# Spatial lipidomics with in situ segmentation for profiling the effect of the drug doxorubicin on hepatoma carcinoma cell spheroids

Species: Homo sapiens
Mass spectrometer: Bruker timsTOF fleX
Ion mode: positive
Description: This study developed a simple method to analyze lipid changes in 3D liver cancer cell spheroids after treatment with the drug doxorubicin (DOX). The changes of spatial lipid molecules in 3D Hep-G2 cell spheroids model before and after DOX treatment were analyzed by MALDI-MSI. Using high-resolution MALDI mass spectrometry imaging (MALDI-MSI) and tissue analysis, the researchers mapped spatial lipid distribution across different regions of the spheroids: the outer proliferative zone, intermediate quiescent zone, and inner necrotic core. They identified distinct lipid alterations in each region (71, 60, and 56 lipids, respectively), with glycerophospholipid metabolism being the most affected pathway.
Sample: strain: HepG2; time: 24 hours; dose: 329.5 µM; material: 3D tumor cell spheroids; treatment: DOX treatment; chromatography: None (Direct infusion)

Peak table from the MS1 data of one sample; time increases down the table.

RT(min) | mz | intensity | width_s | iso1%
7.17 | 808.573 | 4.9e3 | 1 | -
7.19 | 273.036 | 1.1e4 | 1 | 17
7.19 | 732.544 | 1.1e4 | 2 | 43
7.19 | 754.526 | 5.8e3 | 1 | 46
7.19 | 395.111 | 5.3e3 | 1 | -
7.19 | 780.542 | 5.1e3 | 2 | 43
7.19 | 808.573 | 6.4e3 | 2 | 51
7.20 | 760.575 | 1.2e4 | 2 | 49
7.20 | 758.560 | 8.8e3 | 1 | 42
7.20 | 786.591 | 9.4e3 | 1 | 55
7.21 | 395.111 | 5.4e3 | 1 | 16
7.23 | 273.036 | 1.0e4 | 1 | 19
7.23 | 675.289 | 2.0e4 | 0 | 62
7.25 | 273.036 | 1.2e4 | 1 | 19
7.25 | 527.152 | 3.8e3 | 1 | 20
7.27 | 786.591 | 1.1e4 | 1 | 47
7.27 | 759.563 | 4.5e3 | 1 | -
7.27 | 395.111 | 6.4e3 | 1 | -
7.27 | 273.036 | 1.2e4 | 1 | 17
7.28 | 760.575 | 1.6e4 | 2 | 43
7.28 | 732.545 | 1.4e4 | 2 | 44
7.28 | 758.560 | 9.0e3 | 1 | -
7.28 | 754.526 | 8.3e3 | 2 | 42
7.28 | 808.573 | 6.3e3 | 2 | -
7.28 | 783.561 | 5.9e3 | 2 | -
7.28 | 780.542 | 4.9e3 | 2 | 53
7.28 | 706.529 | 4.6e3 | 2 | 42
7.29 | 782.557 | 1.3e4 | 2 | -
7.32 | 760.575 | 1.8e4 | 1 | 46
7.32 | 732.544 | 1.5e4 | 1 | 41
7.32 | 758.560 | 1.0e4 | 1 | 43
7.32 | 754.526 | 7.7e3 | 1 | -
7.32 | 780.542 | 5.3e3 | 1 | 52
7.33 | 395.111 | 7.7e3 | 1 | 12
7.33 | 283.066 | 4.2e3 | 0 | 7
7.33 | 367.106 | 4.2e3 | 1 | -
7.34 | 786.591 | 9.7e3 | 1 | 50
7.36 | 758.560 | 7.0e3 | 1 | 47
7.36 | 361.967 | 4.8e3 | 0 | 37
7.37 | 273.036 | 1.6e4 | 1 | 15
7.37 | 674.282 | 5.4e3 | 0 | -
7.39 | 395.111 | 7.1e3 | 1 | 17
7.39 | 527.152 | 4.2e3 | 1 | 20
7.41 | 273.036 | 1.2e4 | 0 | 19
7.41 | 780.542 | 6.3e3 | 2 | 41
7.42 | 273.036 | 1.8e4 | 0 | 17
7.42 | 786.591 | 1.6e4 | 1 | 46
7.42 | 758.560 | 1.5e4 | 0 | 44
7.42 | 706.529 | 8.5e3 | 0 | 40
7.42 | 704.514 | 5.2e3 | 1 | 41
7.42 | 361.968 | 4.3e3 | 0 | 34
7.42 | 496.334 | 4.2e3 | 0 | -
7.42 | 756.540 | 3.9e3 | 2 | -
7.43 | 395.111 | 6.6e3 | 0 | 16
7.43 | 366.104 | 1.7e4 | 0 | 24
7.43 | 273.036 | 1.6e4 | 0 | 19
7.43 | 782.557 | 1.8e4 | 1 | 45
7.43 | 808.573 | 8.0e3 | 2 | 45
7.43 | 810.587 | 4.4e3 | 2 | 44
7.43 | 754.526 | 1.1e4 | 2 | 42
7.43 | 728.511 | 4.1e3 | 1 | -
7.44 | 382.820 | 9.7e3 | 1 | -
7.44 | 496.716 | 8.8e3 | 1 | -
7.44 | 381.813 | 6.3e3 | 1 | -
7.46 | 732.544 | 1.3e4 | 1 | 42
7.46 | 787.594 | 3.8e3 | 1 | -
7.47 | 758.559 | 8.6e3 | 1 | 49
7.47 | 273.035 | 9.1e3 | 1 | 18
7.47 | 395.111 | 5.5e3 | 1 | -
7.48 | 732.544 | 8.6e3 | 1 | -
7.48 | 761.579 | 5.1e3 | 0 | 33
7.48 | 758.560 | 6.1e3 | 1 | 46
7.48 | 808.572 | 6.0e3 | 0 | -
7.48 | 780.542 | 3.9e3 | 0 | 47
7.49 | 786.591 | 8.5e3 | 1 | 45
7.50 | 395.111 | 6.5e3 | 0 | 15
7.51 | 273.035 | 1.1e4 | 2 | -
7.51 | 786.591 | 4.9e3 | 1 | -
7.52 | 527.152 | 5.8e3 | 1 | 21
7.53 | 395.111 | 7.8e3 | 1 | 15
7.53 | 203.050 | 4.3e3 | 1 | 6
7.55 | 395.111 | 6.8e3 | 1 | 16
7.55 | 367.106 | 4.1e3 | 1 | 14
7.55 | 273.036 | 7.6e3 | 0 | -
7.56 | 760.575 | 2.1e4 | 0 | 45
7.56 | 732.544 | 1.9e4 | 0 | 51
7.56 | 786.591 | 1.3e4 | 0 | 47
7.56 | 758.560 | 1.2e4 | 0 | 47
7.56 | 780.542 | 5.3e3 | 1 | -
7.56 | 704.514 | 3.9e3 | 0 | 43
7.56 | 809.577 | 3.8e3 | 0 | -
7.57 | 273.036 | 8.0e3 | 1 | 17
7.58 | 734.558 | 4.3e3 | 0 | -
7.59 | 382.821 | 6.2e3 | 0 | 10
7.59 | 496.716 | 5.1e3 | 0 | -
7.59 | 457.014 | 4.4e3 | 0 | 13
7.59 | 395.111 | 6.8e3 | 1 | 15
7.59 | 283.066 | 4.0e3 | 1 | 11
7.59 | 782.557 | 1.5e4 | 1 | 45
7.59 | 732.545 | 1.5e4 | 1 | 45
7.59 | 754.526 | 1.0e4 | 1 | 46
7.59 | 786.591 | 9.0e3 | 2 | 50
7.59 | 808.573 | 7.6e3 | 1 | 47
7.59 | 780.542 | 5.6e3 | 1 | 48
7.59 | 706.529 | 4.8e3 | 2 | 39
7.59 | 759.563 | 3.9e3 | 2 | -
7.60 | 273.036 | 1.1e4 | 1 | 15
7.61 | 758.560 | 8.2e3 | 2 | -
7.62 | 273.036 | 1.0e4 | 0 | 14
7.62 | 760.575 | 1.3e4 | 0 | 44
7.62 | 732.545 | 1.0e4 | 0 | 39
7.62 | 782.558 | 9.8e3 | 0 | 46
7.62 | 786.591 | 9.1e3 | 0 | 50
7.62 | 808.573 | 8.1e3 | 0 | 46
7.62 | 758.560 | 7.9e3 | 0 | 49
7.62 | 754.526 | 6.1e3 | 0 | 44
7.62 | 780.542 | 5.4e3 | 0 | 43
7.63 | 184.070 | 1.8e4 | 1 | 7
7.63 | 273.036 | 1.0e4 | 0 | 17
7.63 | 760.575 | 1.1e4 | 1 | -
7.63 | 732.545 | 7.7e3 | 1 | 46
7.63 | 786.591 | 9.0e3 | 1 | -
7.63 | 758.560 | 6.3e3 | 1 | 51
7.64 | 361.967 | 4.7e3 | 0 | -
7.64 | 184.070 | 1.9e4 | 0 | 6
7.64 | 760.575 | 8.9e3 | 0 | 46
7.64 | 786.591 | 7.0e3 | 1 | 49
7.65 | 732.544 | 8.4e3 | 1 | 48
7.65 | 758.560 | 7.1e3 | 1 | -
7.66 | 273.035 | 1.6e4 | 1 | 15
7.67 | 527.151 | 4.9e3 | 2 | 26
7.68 | 367.105 | 5.5e3 | 2 | -
7.69 | 273.036 | 1.3e4 | 0 | 17
7.69 | 395.111 | 9.7e3 | 1 | -
7.70 | 786.591 | 1.2e4 | 1 | 49
7.70 | 758.560 | 9.4e3 | 1 | 48
7.70 | 754.526 | 6.7e3 | 2 | -
7.70 | 808.573 | 6.0e3 | 2 | 56
7.70 | 780.542 | 4.8e3 | 2 | 54
7.71 | 457.014 | 4.6e3 | 0 | -
7.71 | 273.036 | 1.1e4 | 1 | -
7.71 | 706.529 | 4.0e3 | 1 | 49
7.71 | 732.544 | 1.3e4 | 2 | 45
7.71 | 761.579 | 6.7e3 | 2 | -
7.73 | 732.544 | 1.2e4 | 0 | -
7.73 | 273.036 | 7.8e3 | 0 | -
7.73 | 758.560 | 6.9e3 | 0 | 41
7.73 | 786.590 | 5.9e3 | 0 | 48
7.73 | 754.526 | 5.9e3 | 1 | -
7.73 | 395.111 | 3.9e3 | 1 | -
7.74 | 782.557 | 1.3e4 | 1 | 43
7.74 | 706.529 | 3.8e3 | 1 | 45
7.74 | 382.821 | 1.8e4 | 0 | -
7.74 | 496.715 | 1.8e4 | 0 | -
7.74 | 381.813 | 1.1e4 | 0 | -
7.74 | 495.708 | 8.5e3 | 0 | -
7.75 | 760.575 | 1.7e4 | 1 | 43
7.75 | 754.526 | 7.9e3 | 1 | -
7.75 | 732.544 | 1.5e4 | 1 | 37
7.75 | 780.541 | 5.2e3 | 2 | 47
7.75 | 759.563 | 4.1e3 | 1 | -
7.75 | 395.111 | 5.5e3 | 2 | -
7.75 | 367.106 | 3.9e3 | 2 | -
7.76 | 758.560 | 8.6e3 | 1 | -
7.77 | 273.036 | 1.4e4 | 0 | 16
7.77 | 786.590 | 1.1e4 | 1 | 46
7.77 | 808.572 | 7.6e3 | 1 | 47
7.79 | 184.070 | 1.4e4 | 0 | -
7.79 | 760.575 | 8.0e3 | 1 | 45
7.79 | 786.591 | 6.3e3 | 1 | 46
7.80 | 675.289 | 7.8e3 | 0 | 65
7.80 | 732.544 | 7.4e3 | 1 | 46
7.80 | 758.560 | 5.9e3 | 1 | 43
7.80 | 361.967 | 4.9e3 | 2 | 37
7.80 | 273.036 | 1.5e4 | 1 | 19
7.80 | 239.103 | 4.1e3 | 1 | 11
7.82 | 395.111 | 6.5e3 | 1 | 16
7.82 | 527.151 | 4.5e3 | 2 | 25
7.82 | 273.035 | 9.0e3 | 0 | 19
7.84 | 273.036 | 1.0e4 | 1 | 18
7.84 | 782.557 | 6.3e3 | 1 | 46
7.84 | 754.526 | 4.4e3 | 1 | -
7.84 | 808.573 | 4.3e3 | 1 | 48
7.84 | 760.575 | 1.1e4 | 1 | 47
7.84 | 732.544 | 9.8e3 | 1 | 49
7.84 | 786.591 | 8.7e3 | 1 | 47
7.84 | 758.560 | 7.5e3 | 1 | 43
7.85 | 395.111 | 5.3e3 | 0 | 20
7.85 | 273.036 | 7.5e3 | 1 | 23
7.87 | 760.575 | 1.9e4 | 1 | 44
7.87 | 732.545 | 1.6e4 | 1 | 47
7.87 | 782.557 | 1.5e4 | 2 | 48
7.87 | 758.560 | 9.5e3 | 1 | 44
7.87 | 786.591 | 9.2e3 | 1 | 48
7.87 | 808.573 | 7.1e3 | 1 | 47
7.87 | 706.529 | 5.5e3 | 1 | 42
7.87 | 780.542 | 4.9e3 | 2 | -
7.89 | 754.526 | 9.2e3 | 1 | 41
7.89 | 395.111 | 4.1e3 | 1 | 14
7.89 | 273.036 | 1.1e4 | 1 | -
7.89 | 733.548 | 5.8e3 | 1 | 65
7.89 | 706.529 | 4.4e3 | 1 | -
7.90 | 273.036 | 1.4e4 | 0 | 18
7.91 | 808.573 | 7.9e3 | 1 | 44
7.92 | 786.591 | 1.1e4 | 1 | 51
7.92 | 758.560 | 8.3e3 | 1 | 48
7.92 | 395.111 | 4.5e3 | 2 | -
7.93 | 273.036 | 1.8e4 | 0 | 16
7.95 | 273.036 | 1.5e4 | 1 | 16
7.95 | 361.967 | 4.7e3 | 1 | -
7.96 | 395.111 | 6.8e3 | 3 | 15
7.96 | 527.152 | 4.5e3 | 2 | 18
7.99 | 184.070 | 2.1e4 | 1 | -
7.99 | 273.036 | 2.0e4 | 0 | 15
7.99 | 760.575 | 1.7e4 | 1 | 43
7.99 | 732.544 | 1.6e4 | 1 | 45
7.99 | 786.590 | 1.4e4 | 1 | 46
7.99 | 758.560 | 1.2e4 | 1 | 42
7.99 | 361.967 | 5.6e3 | 0 | 33
7.99 | 433.233 | 4.4e3 | 0 | 30
7.99 | 706.529 | 4.0e3 | 1 | -
7.99 | 780.542 | 5.0e3 | 1 | -
8.00 | 457.014 | 5.6e3 | 0 | -
8.00 | 395.111 | 6.0e3 | 1 | 15
8.00 | 273.035 | 7.7e3 | 1 | 16
8.01 | 760.575 | 1.7e4 | 4 | 46
8.01 | 784.571 | 4.1e3 | 2 | -
8.02 | 273.036 | 7.4e3 | 0 | 19
8.02 | 395.111 | 4.6e3 | 0 | -
8.03 | 755.530 | 4.3e3 | 1 | 74
8.03 | 782.557 | 1.5e4 | 3 | 49
8.03 | 706.529 | 4.2e3 | 1 | 42
8.04 | 395.111 | 4.8e3 | 1 | 13
8.05 | 732.544 | 1.4e4 | 2 | 45
8.05 | 786.591 | 1.1e4 | 2 | 49
8.05 | 758.560 | 1.0e4 | 1 | 49
8.05 | 754.526 | 9.7e3 | 1 | -
8.05 | 808.573 | 9.4e3 | 1 | 46
8.05 | 780.542 | 8.4e3 | 1 | 44
8.08 | 361.967 | 4.2e3 | 1 | 37
8.09 | 184.070 | 1.4e4 | 1 | 5
8.09 | 273.035 | 1.4e4 | 1 | 14
8.09 | 361.967 | 4.4e3 | 1 | -
8.11 | 395.111 | 6.4e3 | 2 | -
8.11 | 527.152 | 4.4e3 | 2 | 22
8.12 | 273.036 | 1.0e4 | 1 | 15
8.13 | 786.591 | 1.2e4 | 1 | 47
8.13 | 758.560 | 9.4e3 | 1 | 48
8.15 | 732.545 | 1.5e4 | 1 | -
8.15 | 706.529 | 4.7e3 | 1 | -
8.16 | 782.557 | 1.3e4 | 3 | 47
8.16 | 395.111 | 5.6e3 | 0 | -
8.16 | 457.014 | 4.2e3 | 0 | -
8.16 | 283.066 | 3.8e3 | 0 | 7
8.17 | 273.036 | 7.9e3 | 0 | -
8.19 | 760.575 | 2.1e4 | 1 | 40
8.19 | 732.545 | 1.9e4 | 1 | 43
8.19 | 786.591 | 1.2e4 | 2 | 56
8.19 | 758.560 | 1.2e4 | 1 | 53
8.19 | 754.526 | 9.2e3 | 1 | 43
8.19 | 273.036 | 8.8e3 | 1 | 22
8.19 | 808.573 | 7.9e3 | 2 | 54
8.19 | 780.542 | 6.3e3 | 2 | 49
8.19 | 706.529 | 4.2e3 | 1 | -
8.19 | 784.571 | 4.0e3 | 2 | 37
8.20 | 395.111 | 5.1e3 | 0 | -
8.21 | 361.967 | 3.8e3 | 0 | 33
8.21 | 273.036 | 1.5e4 | 0 | 16
8.22 | 273.036 | 2.1e4 | 1 | 16
8.22 | 361.967 | 5.1e3 | 1 | 38
8.23 | 733.548 | 3.8e3 | 1 | -
8.24 | 273.036 | 1.8e4 | 0 | 19
8.24 | 361.967 | 5.3e3 | 1 | 29
8.25 | 501.115 | 3.8e3 | 1 | 25
8.26 | 395.111 | 7.9e3 | 1 | -
8.26 | 527.152 | 5.3e3 | 1 | -
8.28 | 395.111 | 4.9e3 | 0 | -
8.28 | 273.036 | 7.2e3 | 0 | 21
8.29 | 760.575 | 1.8e4 | 1 | 43
8.29 | 732.545 | 1.4e4 | 1 | 43
8.29 | 273.036 | 1.3e4 | 0 | 16
8.29 | 782.557 | 1.0e4 | 1 | 43
8.29 | 786.591 | 8.8e3 | 1 | 49
8.29 | 758.560 | 8.1e3 | 1 | 45
8.29 | 706.530 | 4.8e3 | 1 | 45
8.30 | 754.526 | 6.0e3 | 1 | 45
8.30 | 808.573 | 5.4e3 | 1 | 50
8.30 | 395.111 | 3.9e3 | 1 | -
8.30 | 780.542 | 3.8e3 | 1 | -
8.31 | 706.529 | 4.6e3 | 1 | 38
8.31 | 759.563 | 3.8e3 | 1 | -
8.32 | 760.575 | 1.7e4 | 1 | 44
8.32 | 732.544 | 1.4e4 | 1 | 43
8.32 | 754.526 | 9.2e3 | 1 | 41
8.32 | 758.560 | 7.8e3 | 1 | -
8.32 | 808.573 | 7.8e3 | 1 | 48
8.32 | 783.561 | 6.7e3 | 1 | 65
8.32 | 780.541 | 5.4e3 | 1 | -
8.32 | 395.111 | 4.7e3 | 0 | -
8.32 | 786.590 | 8.3e3 | 1 | 52
8.32 | 273.036 | 7.2e3 | 0 | 16
8.32 | 810.587 | 4.1e3 | 1 | -
8.33 | 760.575 | 1.6e4 | 3 | 44
8.33 | 782.557 | 1.4e4 | 1 | 50
8.33 | 810.588 | 4.2e3 | 1 | 41
8.33 | 734.559 | 4.2e3 | 0 | 37
8.33 | 706.529 | 4.0e3 | 0 | 44
8.33 | 273.036 | 7.3e3 | 0 | 16
8.34 | 754.526 | 7.8e3 | 1 | -
8.34 | 808.573 | 6.8e3 | 1 | 47
8.34 | 780.542 | 5.7e3 | 2 | 46
8.35 | 733.548 | 5.9e3 | 3 | -
8.36 | 273.036 | 1.3e4 | 1 | -
8.36 | 361.967 | 4.0e3 | 1 | -
8.36 | 732.544 | 1.3e4 | 3 | -
8.36 | 786.591 | 1.1e4 | 3 | 49
8.36 | 758.560 | 9.8e3 | 3 | 43
8.37 | 273.036 | 2.0e4 | 1 | 16
8.37 | 361.967 | 5.7e3 | 1 | 35
8.38 | 273.036 | 1.6e4 | 0 | 18
8.40 | 261.084 | 3.9e3 | 2 | -
8.40 | 395.111 | 7.0e3 | 2 | -
8.40 | 527.152 | 5.2e3 | 1 | 21
8.41 | 273.036 | 1.3e4 | 1 | 18
8.41 | 361.967 | 4.9e3 | 0 | 35
8.43 | 786.591 | 9.6e3 | 1 | 46
8.43 | 732.545 | 1.5e4 | 0 | 48
8.43 | 758.560 | 9.2e3 | 0 | 47
8.43 | 780.542 | 5.5e3 | 0 | 45
8.43 | 706.529 | 4.0e3 | 0 | 38
8.46 | 273.036 | 1.0e4 | 0 | 20
8.46 | 760.575 | 1.7e4 | 1 | 48
8.46 | 732.545 | 1.4e4 | 1 | 42
8.46 | 782.558 | 1.2e4 | 1 | 51
8.46 | 758.560 | 8.2e3 | 1 | 47
8.46 | 808.573 | 6.4e3 | 1 | -
8.46 | 706.529 | 4.2e3 | 1 | 41
8.48 | 273.036 | 6.0e3 | 0 | -
8.48 | 754.526 | 7.4e3 | 1 | 46
8.48 | 780.542 | 4.8e3 | 2 | 47
8.50 | 366.104 | 1.0e4 | 1 | 23
8.50 | 395.111 | 4.2e3 | 0 | -
8.50 | 786.591 | 1.1e4 | 1 | 48
8.52 | 273.036 | 1.9e4 | 1 | 17
8.52 | 361.967 | 5.4e3 | 0 | -
8.55 | 395.111 | 8.7e3 | 1 | -
8.55 | 527.152 | 5.0e3 | 1 | 20
8.55 | 261.084 | 3.8e3 | 1 | 11
8.57 | 786.591 | 9.9e3 | 1 | 48
8.57 | 808.572 | 6.6e3 | 1 | 52
8.57 | 759.563 | 3.8e3 | 1 | -
8.57 | 760.575 | 1.3e4 | 2 | 45
8.57 | 758.560 | 8.2e3 | 1 | -
8.57 | 780.541 | 4.7e3 | 1 | 52
8.58 | 732.544 | 1.1e4 | 1 | 43
8.58 | 754.526 | 6.7e3 | 1 | 45
8.58 | 706.529 | 3.8e3 | 2 | 33
8.59 | 457.014 | 3.8e3 | 1 | -
8.60 | 382.820 | 1.8e4 | 0 | 9
8.60 | 496.715 | 1.7e4 | 0 | 6
8.60 | 381.813 | 1.3e4 | 0 | -
8.60 | 495.708 | 6.6e3 | 0 | -
8.60 | 364.810 | 4.0e3 | 0 | -
8.60 | 366.104 | 1.0e4 | 1 | 24
8.61 | 760.575 | 1.5e4 | 2 | 47
8.61 | 782.558 | 1.3e4 | 2 | 45
8.61 | 273.036 | 8.1e3 | 1 | -
8.61 | 810.588 | 3.8e3 | 2 | -
8.63 | 732.544 | 1.2e4 | 2 | -
8.64 | 808.573 | 5.7e3 | 1 | 52
8.64 | 780.542 | 5.4e3 | 2 | 41
8.64 | 395.111 | 5.0e3 | 0 | -
8.65 | 786.591 | 1.0e4 | 1 | 49
8.65 | 758.560 | 7.5e3 | 2 | 44
8.65 | 457.014 | 5.6e3 | 1 | -
8.66 | 273.036 | 1.9e4 | 0 | 16
8.66 | 361.967 | 4.1e3 | 0 | 39
8.67 | 273.036 | 1.5e4 | 2 | 18
8.67 | 361.967 | 4.6e3 | 2 | 38
8.69 | 395.111 | 9.7e3 | 1 | 14
8.69 | 527.151 | 5.5e3 | 1 | 16
8.69 | 203.049 | 4.3e3 | 0 | -
8.71 | 758.560 | 8.3e3 | 1 | 47
8.71 | 786.591 | 1.0e4 | 1 | 51
8.74 | 395.111 | 5.1e3 | 1 | 16
8.75 | 754.526 | 8.8e3 | 1 | 41
8.75 | 782.557 | 1.5e4 | 1 | 53
8.75 | 273.036 | 1.1e4 | 0 | 17
8.75 | 758.560 | 1.0e4 | 1 | 42
8.75 | 808.573 | 7.7e3 | 1 | 53
8.75 | 780.542 | 5.8e3 | 1 | 47
8.75 | 810.587 | 4.1e3 | 1 | 47
8.75 | 760.575 | 1.9e4 | 1 | 49
8.75 | 732.545 | 1.6e4 | 1 | 44
8.75 | 787.594 | 4.9e3 | 1 | -
8.75 | 706.529 | 4.7e3 | 1 | 36
8.77 | 273.036 | 8.3e3 | 0 | 23
8.77 | 706.529 | 3.7e3 | 1 | -
8.79 | 786.591 | 1.2e4 | 1 | 44
8.79 | 758.560 | 8.0e3 | 2 | 44
